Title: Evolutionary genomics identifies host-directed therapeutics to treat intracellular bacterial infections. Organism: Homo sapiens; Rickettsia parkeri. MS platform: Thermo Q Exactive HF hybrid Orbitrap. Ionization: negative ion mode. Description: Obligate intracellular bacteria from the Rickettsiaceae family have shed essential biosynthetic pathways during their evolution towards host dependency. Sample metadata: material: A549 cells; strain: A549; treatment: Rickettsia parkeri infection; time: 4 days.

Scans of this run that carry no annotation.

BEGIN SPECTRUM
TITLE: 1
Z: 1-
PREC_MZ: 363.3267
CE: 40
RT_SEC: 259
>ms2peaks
{59.949, 3}; {60.088, 3}; {265.323, 3}; {301.779, 10}; {301.821, 5}; {363.327, 100}
END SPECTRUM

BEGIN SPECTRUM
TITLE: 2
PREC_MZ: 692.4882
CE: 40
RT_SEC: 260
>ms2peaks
{59.013, 19}; {78.958, 17}; {99.892, 11}; {124.167, 12}; {127.066, 12}; {154.111, 10}; {301.797, 20}; {393.372, 94}; {397.017, 10}; {618.449, 100}
END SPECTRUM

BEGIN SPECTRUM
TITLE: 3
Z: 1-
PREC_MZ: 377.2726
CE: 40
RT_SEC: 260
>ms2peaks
{82.073, 33}; {275.011, 32}; {300.921, 37}; {301.789, 100}
END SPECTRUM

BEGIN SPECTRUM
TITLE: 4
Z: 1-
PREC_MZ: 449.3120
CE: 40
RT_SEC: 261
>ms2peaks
{276.792, 32}; {301.768, 55}; {301.810, 100}; {389.767, 32}
END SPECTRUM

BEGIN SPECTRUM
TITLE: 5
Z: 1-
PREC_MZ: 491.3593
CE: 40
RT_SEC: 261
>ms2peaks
{73.075, 26}; {151.116, 25}; {219.981, 26}; {301.807, 100}; {395.467, 27}
END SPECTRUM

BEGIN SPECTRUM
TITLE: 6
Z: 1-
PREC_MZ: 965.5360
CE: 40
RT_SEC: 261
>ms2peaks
{78.958, 31}; {81.094, 8}; {152.995, 11}; {241.011, 13}; {245.046, 8}; {281.249, 31}; {301.809, 11}; {332.303, 9}; {883.535, 100}; {883.945, 9}
END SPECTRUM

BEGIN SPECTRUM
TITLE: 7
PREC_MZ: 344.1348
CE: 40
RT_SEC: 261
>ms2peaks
{55.813, 100}; {57.960, 92}; {79.780, 85}; {237.167, 91}; {268.667, 94}
END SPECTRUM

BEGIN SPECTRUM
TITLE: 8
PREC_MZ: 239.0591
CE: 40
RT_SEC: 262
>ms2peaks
{59.013, 6}; {61.028, 5}; {74.989, 7}; {91.021, 7}; {116.022, 5}; {185.093, 5}; {195.139, 15}; {210.884, 7}; {223.028, 100}
END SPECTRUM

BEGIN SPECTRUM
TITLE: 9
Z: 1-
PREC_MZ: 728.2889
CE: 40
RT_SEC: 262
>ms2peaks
{200.026, 52}; {301.796, 100}; {334.165, 63}; {390.326, 64}
END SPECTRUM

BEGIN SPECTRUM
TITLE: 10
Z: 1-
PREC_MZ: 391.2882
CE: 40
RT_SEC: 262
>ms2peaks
{59.013, 100}; {185.148, 3}; {201.077, 3}; {301.779, 4}
END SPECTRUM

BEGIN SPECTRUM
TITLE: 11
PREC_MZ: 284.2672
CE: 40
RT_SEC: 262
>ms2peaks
{78.660, 3}; {90.944, 3}; {114.679, 3}; {131.568, 3}; {178.333, 3}; {284.267, 100}
END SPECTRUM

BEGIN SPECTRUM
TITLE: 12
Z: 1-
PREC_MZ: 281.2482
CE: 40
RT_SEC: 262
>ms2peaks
{70.310, 1}; {281.248, 100}
END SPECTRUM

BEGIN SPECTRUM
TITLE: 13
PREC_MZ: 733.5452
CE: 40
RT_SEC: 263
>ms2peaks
{78.958, 100}; {96.968, 5}; {152.995, 37}; {168.042, 16}; {253.217, 13}; {254.220, 8}; {255.233, 42}; {256.236, 30}; {283.265, 4}; {301.801, 4};
{390.214, 4}; {391.226, 13}; {392.230, 12}; {409.237, 4}; {410.236, 5}; {645.447, 4}; {646.453, 45}; {659.514, 35}
END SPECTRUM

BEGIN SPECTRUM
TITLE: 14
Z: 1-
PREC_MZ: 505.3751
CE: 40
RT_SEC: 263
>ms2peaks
{59.012, 100}; {301.770, 3}; {301.812, 4}; {331.268, 2}; {445.354, 9}
END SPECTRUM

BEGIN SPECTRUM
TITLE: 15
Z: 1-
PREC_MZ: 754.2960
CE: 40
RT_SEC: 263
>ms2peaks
{78.958, 6}; {118.991, 100}; {152.994, 3}; {162.981, 42}; {168.988, 3}; {255.233, 2}; {301.801, 2}; {312.290, 6}
END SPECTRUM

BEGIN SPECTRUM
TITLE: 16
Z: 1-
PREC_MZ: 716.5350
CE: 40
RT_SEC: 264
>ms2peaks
{67.053, 6}; {67.897, 5}; {78.958, 99}; {168.042, 36}; {301.797, 10}; {357.424, 6}; {377.248, 6}; {550.987, 7}; {659.513, 100}; {695.469, 6}
END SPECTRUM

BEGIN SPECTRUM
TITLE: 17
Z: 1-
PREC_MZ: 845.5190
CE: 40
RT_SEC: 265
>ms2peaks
{59.012, 9}; {78.958, 86}; {96.968, 20}; {152.995, 20}; {197.112, 7}; {219.758, 7}; {241.011, 41}; {255.233, 57}; {269.249, 9}; {279.816, 8};
{291.235, 37}; {361.392, 8}; {391.226, 14}; {705.551, 7}; {796.227, 8}; {845.519, 100}
END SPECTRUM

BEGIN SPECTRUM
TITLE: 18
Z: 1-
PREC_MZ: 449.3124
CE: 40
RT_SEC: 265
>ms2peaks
{56.893, 38}; {108.940, 40}; {120.114, 41}; {301.771, 100}; {301.811, 83}
END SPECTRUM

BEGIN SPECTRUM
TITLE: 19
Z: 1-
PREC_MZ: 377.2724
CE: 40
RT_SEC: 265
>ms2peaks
{65.640, 93}; {93.493, 86}; {110.163, 88}; {165.889, 100}; {215.365, 98}
END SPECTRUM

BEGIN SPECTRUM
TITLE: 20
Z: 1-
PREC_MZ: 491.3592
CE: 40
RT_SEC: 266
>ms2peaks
{118.881, 23}; {135.142, 22}; {201.945, 26}; {211.874, 23}; {241.800, 24}; {301.762, 42}; {301.804, 100}; {358.908, 33}
END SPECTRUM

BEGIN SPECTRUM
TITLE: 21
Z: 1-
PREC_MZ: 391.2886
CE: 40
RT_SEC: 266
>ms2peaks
{59.012, 100}; {259.764, 3}; {296.028, 3}; {301.792, 13}
END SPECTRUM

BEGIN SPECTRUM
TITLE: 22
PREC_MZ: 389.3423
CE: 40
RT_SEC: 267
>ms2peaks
{59.013, 14}; {60.954, 5}; {337.360, 4}; {389.343, 100}
END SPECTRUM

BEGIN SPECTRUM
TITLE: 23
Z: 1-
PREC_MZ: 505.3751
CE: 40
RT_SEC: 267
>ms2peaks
{59.012, 100}; {301.805, 2}; {331.266, 3}; {445.354, 9}
END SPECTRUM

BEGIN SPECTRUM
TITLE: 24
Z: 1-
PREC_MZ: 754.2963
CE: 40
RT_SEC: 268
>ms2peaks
{58.995, 4}; {78.958, 8}; {116.995, 7}; {118.992, 6}; {164.995, 4}; {168.988, 100}; {212.978, 18}; {253.215, 4}; {255.232, 5}; {301.788, 8};
{312.291, 62}; {619.911, 4}; {667.981, 4}
END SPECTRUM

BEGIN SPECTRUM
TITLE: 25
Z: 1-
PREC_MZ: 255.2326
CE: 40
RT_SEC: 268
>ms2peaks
{63.807, 2}; {255.233, 100}
END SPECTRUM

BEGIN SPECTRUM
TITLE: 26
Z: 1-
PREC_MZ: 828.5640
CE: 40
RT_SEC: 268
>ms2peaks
{60.963, 20}; {65.036, 18}; {78.958, 83}; {96.968, 21}; {152.996, 30}; {241.012, 53}; {241.217, 63}; {288.293, 51}; {301.804, 29}; {666.705, 24};
{718.830, 20}; {828.560, 100}
END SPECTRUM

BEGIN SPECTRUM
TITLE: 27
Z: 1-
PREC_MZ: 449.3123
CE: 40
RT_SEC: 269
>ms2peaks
{102.861, 24}; {130.164, 28}; {301.776, 100}; {344.947, 27}
END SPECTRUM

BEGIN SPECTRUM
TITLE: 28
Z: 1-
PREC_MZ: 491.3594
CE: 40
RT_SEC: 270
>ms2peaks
{72.627, 39}; {77.633, 53}; {83.028, 48}; {90.691, 53}; {101.837, 48}; {160.742, 52}; {167.536, 54}; {301.764, 51}; {301.800, 100}
END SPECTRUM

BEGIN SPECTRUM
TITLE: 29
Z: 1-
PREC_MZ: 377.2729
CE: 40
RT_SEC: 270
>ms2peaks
{138.015, 95}; {210.828, 91}; {265.317, 94}; {301.781, 100}
END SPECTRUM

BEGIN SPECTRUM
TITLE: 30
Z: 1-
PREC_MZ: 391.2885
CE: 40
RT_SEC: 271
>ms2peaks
{54.002, 2}; {59.013, 100}; {66.089, 2}; {378.366, 3}
END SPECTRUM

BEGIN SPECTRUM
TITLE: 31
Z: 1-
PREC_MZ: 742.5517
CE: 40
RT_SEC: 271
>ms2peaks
{68.929, 5}; {78.958, 100}; {87.938, 6}; {168.042, 25}; {285.050, 6}; {301.763, 9}; {301.806, 23}; {328.180, 6}; {576.984, 6}; {685.530, 87}
END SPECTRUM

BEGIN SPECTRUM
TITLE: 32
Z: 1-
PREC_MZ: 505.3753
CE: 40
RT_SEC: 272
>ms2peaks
{59.012, 100}; {301.773, 3}; {301.813, 3}; {331.266, 2}; {445.354, 9}
END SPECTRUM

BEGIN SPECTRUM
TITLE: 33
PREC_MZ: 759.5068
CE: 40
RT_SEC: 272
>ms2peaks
{59.012, 5}; {78.958, 100}; {122.984, 2}; {152.995, 4}; {168.042, 26}; {281.250, 2}; {672.470, 5}; {685.529, 69}
END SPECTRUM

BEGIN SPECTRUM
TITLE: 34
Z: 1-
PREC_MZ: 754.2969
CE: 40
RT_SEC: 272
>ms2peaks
{55.956, 6}; {59.013, 9}; {68.937, 6}; {78.958, 14}; {118.992, 7}; {145.979, 7}; {183.851, 6}; {218.986, 13}; {301.775, 18}; {312.291, 100};
{473.050, 7}
END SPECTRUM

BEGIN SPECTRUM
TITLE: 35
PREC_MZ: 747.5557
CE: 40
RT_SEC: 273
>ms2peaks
{78.958, 17}; {152.995, 6}; {253.217, 5}; {255.233, 100}; {281.248, 98}; {283.265, 4}; {660.470, 2}; {687.531, 6}
END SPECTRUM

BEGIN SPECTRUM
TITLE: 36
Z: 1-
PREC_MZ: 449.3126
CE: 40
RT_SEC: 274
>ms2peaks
{139.066, 27}; {274.805, 31}; {301.776, 100}; {301.819, 49}
END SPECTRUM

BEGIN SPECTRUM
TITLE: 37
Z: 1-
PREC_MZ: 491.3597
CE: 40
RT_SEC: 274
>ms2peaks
{53.156, 9}; {66.034, 10}; {69.437, 13}; {74.226, 10}; {301.785, 100}; {310.526, 14}
END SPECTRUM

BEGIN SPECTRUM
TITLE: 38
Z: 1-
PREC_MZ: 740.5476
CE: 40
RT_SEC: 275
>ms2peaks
{78.958, 19}; {92.930, 3}; {152.995, 15}; {241.217, 43}; {288.292, 100}; {288.329, 4}; {292.009, 4}; {301.804, 11}; {434.223, 4}; {740.548, 53}
END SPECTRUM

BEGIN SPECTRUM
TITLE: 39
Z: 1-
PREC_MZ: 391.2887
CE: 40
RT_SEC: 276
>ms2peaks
{59.013, 100}; {168.117, 3}; {209.954, 3}; {241.773, 3}; {301.801, 14}
END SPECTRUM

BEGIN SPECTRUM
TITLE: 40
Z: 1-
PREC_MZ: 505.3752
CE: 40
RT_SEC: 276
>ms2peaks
{59.012, 100}; {301.763, 3}; {301.807, 6}; {331.267, 2}; {445.353, 9}
END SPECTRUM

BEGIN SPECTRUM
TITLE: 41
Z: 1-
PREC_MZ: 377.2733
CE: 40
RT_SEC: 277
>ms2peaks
{150.049, 49}; {301.773, 100}; {301.813, 99}
END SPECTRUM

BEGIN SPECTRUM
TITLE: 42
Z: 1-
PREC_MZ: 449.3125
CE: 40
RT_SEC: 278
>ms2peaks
{121.328, 19}; {136.561, 18}; {301.783, 100}
END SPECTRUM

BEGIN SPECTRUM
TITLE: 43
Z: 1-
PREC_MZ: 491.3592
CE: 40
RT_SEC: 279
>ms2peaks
{69.210, 31}; {72.128, 30}; {88.793, 37}; {100.100, 35}; {119.522, 33}; {136.196, 31}; {238.510, 36}; {301.770, 79}; {301.812, 100}
END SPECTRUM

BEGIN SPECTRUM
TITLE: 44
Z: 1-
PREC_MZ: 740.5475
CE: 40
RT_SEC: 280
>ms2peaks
{75.056, 3}; {78.958, 17}; {95.001, 3}; {152.995, 13}; {241.217, 35}; {288.292, 100}; {301.782, 14}; {540.192, 3}; {740.547, 52}
END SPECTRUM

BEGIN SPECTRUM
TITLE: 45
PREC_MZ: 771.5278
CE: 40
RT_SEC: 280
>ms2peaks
{78.958, 14}; {129.080, 8}; {152.995, 10}; {178.789, 8}; {253.217, 100}; {279.233, 14}; {281.248, 22}; {301.785, 12}; {440.110, 10}; {714.507, 39}
END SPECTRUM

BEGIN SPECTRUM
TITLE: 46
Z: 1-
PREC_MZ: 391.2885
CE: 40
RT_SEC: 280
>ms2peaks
{59.012, 100}; {250.138, 3}; {301.783, 15}; {357.673, 4}
END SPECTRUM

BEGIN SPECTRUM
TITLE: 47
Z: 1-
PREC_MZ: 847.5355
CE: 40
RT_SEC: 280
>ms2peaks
{78.958, 75}; {107.089, 38}; {269.248, 41}; {301.784, 76}; {597.767, 51}; {777.812, 38}; {847.535, 100}
END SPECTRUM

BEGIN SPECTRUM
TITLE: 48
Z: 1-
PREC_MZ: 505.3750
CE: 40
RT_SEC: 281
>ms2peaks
{59.013, 100}; {301.807, 5}; {331.269, 3}; {445.353, 8}
END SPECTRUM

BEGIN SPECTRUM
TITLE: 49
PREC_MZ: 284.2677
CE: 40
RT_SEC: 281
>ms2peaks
{50.805, 3}; {57.404, 3}; {69.582, 3}; {81.085, 4}; {95.849, 4}; {183.351, 3}; {284.267, 100}
END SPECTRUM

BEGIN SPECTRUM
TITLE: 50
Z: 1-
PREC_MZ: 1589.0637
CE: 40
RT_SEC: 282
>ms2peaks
{152.995, 25}; {223.001, 8}; {241.012, 37}; {255.233, 12}; {277.218, 9}; {281.249, 32}; {282.253, 7}; {283.265, 20}; {292.689, 5}; {301.780, 19};
{305.250, 26}; {306.253, 6}; {859.534, 88}; {859.711, 6}; {860.538, 100}; {885.552, 84}; {886.555, 92}; {1149.682, 5}
END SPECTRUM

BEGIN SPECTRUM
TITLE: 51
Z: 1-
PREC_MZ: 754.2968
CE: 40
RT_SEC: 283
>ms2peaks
{80.058, 8}; {82.920, 7}; {189.017, 11}; {301.790, 12}; {312.291, 100}; {383.208, 8}; {406.878, 9}; {484.304, 11}
END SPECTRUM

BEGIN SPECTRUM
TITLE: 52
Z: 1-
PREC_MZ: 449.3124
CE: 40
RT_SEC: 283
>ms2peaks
{132.076, 28}; {148.844, 20}; {163.166, 24}; {192.068, 24}; {301.803, 100}
END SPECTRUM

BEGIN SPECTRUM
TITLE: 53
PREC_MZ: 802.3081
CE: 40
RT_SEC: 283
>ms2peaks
{86.104, 7}; {210.036, 7}; {281.249, 9}; {301.782, 28}; {308.267, 13}; {311.975, 14}; {367.358, 100}; {489.313, 9}; {692.340, 94}
END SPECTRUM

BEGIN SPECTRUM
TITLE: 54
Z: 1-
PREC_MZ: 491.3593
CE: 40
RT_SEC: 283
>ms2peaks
{283.832, 36}; {301.770, 90}; {301.812, 100}; {341.264, 34}; {367.160, 36}
END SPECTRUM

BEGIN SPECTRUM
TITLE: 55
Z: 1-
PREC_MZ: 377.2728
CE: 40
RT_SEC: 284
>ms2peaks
{88.875, 78}; {301.775, 85}; {301.807, 100}; {327.814, 84}; {370.015, 73}
END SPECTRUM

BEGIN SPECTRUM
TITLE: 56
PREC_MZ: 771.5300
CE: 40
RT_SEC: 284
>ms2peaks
{78.958, 13}; {153.092, 8}; {253.217, 100}; {279.233, 10}; {281.249, 11}; {301.781, 33}; {714.518, 34}
END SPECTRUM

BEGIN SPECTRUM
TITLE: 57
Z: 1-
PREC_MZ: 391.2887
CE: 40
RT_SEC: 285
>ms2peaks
{59.013, 100}; {65.913, 3}; {122.040, 3}; {301.787, 16}
END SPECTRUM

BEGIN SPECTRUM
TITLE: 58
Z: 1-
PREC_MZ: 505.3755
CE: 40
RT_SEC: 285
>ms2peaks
{59.013, 100}; {301.797, 7}; {445.358, 8}
END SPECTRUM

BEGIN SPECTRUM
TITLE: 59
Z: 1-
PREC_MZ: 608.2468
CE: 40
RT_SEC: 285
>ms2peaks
{110.890, 3}; {278.860, 2}; {283.264, 100}; {301.787, 4}; {608.246, 41}
END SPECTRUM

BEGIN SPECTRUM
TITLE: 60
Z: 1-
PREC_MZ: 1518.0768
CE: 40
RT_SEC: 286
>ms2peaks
{158.184, 3}; {168.043, 3}; {237.724, 3}; {253.217, 100}; {254.221, 26}; {437.210, 3}; {714.509, 54}; {715.513, 59}; {988.699, 3}; {1067.418, 3}
END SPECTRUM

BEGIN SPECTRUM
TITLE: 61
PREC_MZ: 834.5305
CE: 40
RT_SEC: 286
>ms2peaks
{64.935, 8}; {67.926, 8}; {78.958, 72}; {140.873, 7}; {152.995, 50}; {177.883, 7}; {283.265, 100}; {301.797, 36}; {419.256, 36}; {480.782, 7};
{739.148, 8}; {747.501, 32}
END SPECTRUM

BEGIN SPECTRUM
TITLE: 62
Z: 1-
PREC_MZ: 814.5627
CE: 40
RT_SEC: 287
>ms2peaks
{59.013, 22}; {78.958, 10}; {253.217, 100}; {264.090, 10}; {279.234, 65}; {301.778, 31}; {692.690, 10}; {740.528, 40}
END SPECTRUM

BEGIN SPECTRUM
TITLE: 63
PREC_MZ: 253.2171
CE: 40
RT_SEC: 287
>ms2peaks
{56.017, 2}; {253.217, 100}
END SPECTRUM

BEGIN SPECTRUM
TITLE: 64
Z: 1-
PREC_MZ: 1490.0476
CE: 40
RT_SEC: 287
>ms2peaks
{120.918, 6}; {152.995, 87}; {166.835, 6}; {253.218, 20}; {255.233, 99}; {256.238, 27}; {261.929, 6}; {281.249, 35}; {282.253, 12}; {283.264, 53};
{284.268, 15}; {301.785, 9}; {391.227, 8}; {575.794, 7}; {673.483, 83}; {674.486, 71}; {760.515, 87}; {761.518, 100}
END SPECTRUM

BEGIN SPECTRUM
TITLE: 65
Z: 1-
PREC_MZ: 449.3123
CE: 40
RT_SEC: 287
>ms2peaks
{124.928, 37}; {268.000, 38}; {301.770, 100}; {301.813, 75}; {305.742, 41}
END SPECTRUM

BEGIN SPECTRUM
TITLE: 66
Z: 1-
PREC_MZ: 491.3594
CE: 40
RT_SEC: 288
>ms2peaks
{125.009, 18}; {238.098, 19}; {266.124, 20}; {301.785, 100}; {383.920, 19}; {440.226, 24}
END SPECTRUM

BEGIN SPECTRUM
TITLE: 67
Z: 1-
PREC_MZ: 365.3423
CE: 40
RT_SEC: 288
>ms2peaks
{132.070, 2}; {301.805, 3}; {350.187, 2}; {365.342, 100}
END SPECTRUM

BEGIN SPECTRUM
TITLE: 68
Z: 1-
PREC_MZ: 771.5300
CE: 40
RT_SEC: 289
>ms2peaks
{72.977, 16}; {77.949, 17}; {139.041, 17}; {251.200, 16}; {253.217, 100}; {289.766, 19}; {301.775, 59}; {301.818, 31}; {305.248, 29}; {599.219, 19};
{714.521, 22}
END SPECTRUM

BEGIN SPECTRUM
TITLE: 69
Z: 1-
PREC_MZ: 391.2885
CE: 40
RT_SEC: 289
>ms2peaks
{58.410, 3}; {59.012, 100}; {111.764, 4}; {130.838, 4}; {301.803, 5}
END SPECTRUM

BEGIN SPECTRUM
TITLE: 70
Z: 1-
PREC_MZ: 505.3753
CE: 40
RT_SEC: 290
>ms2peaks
{59.013, 100}; {301.779, 5}; {331.268, 2}; {445.356, 7}
END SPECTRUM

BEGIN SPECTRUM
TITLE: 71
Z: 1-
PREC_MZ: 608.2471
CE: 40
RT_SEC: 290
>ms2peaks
{57.012, 10}; {69.971, 10}; {79.922, 10}; {93.069, 10}; {94.011, 11}; {107.986, 10}; {145.878, 12}; {210.127, 10}; {283.265, 100}; {573.751, 10};
{608.242, 52}
END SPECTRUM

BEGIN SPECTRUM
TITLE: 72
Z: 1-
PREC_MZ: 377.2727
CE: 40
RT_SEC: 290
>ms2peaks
{69.028, 42}; {106.903, 41}; {301.770, 98}; {301.811, 100}; {369.048, 42}
END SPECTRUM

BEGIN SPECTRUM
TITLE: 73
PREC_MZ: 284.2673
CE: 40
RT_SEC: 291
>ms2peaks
{52.725, 4}; {55.835, 4}; {72.297, 4}; {131.530, 4}; {226.591, 5}; {284.268, 100}
END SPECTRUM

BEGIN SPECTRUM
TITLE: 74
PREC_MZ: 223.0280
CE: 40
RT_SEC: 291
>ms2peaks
{74.990, 13}; {82.094, 2}; {93.000, 5}; {107.026, 3}; {115.128, 3}; {149.008, 9}; {206.998, 6}; {223.028, 100}
END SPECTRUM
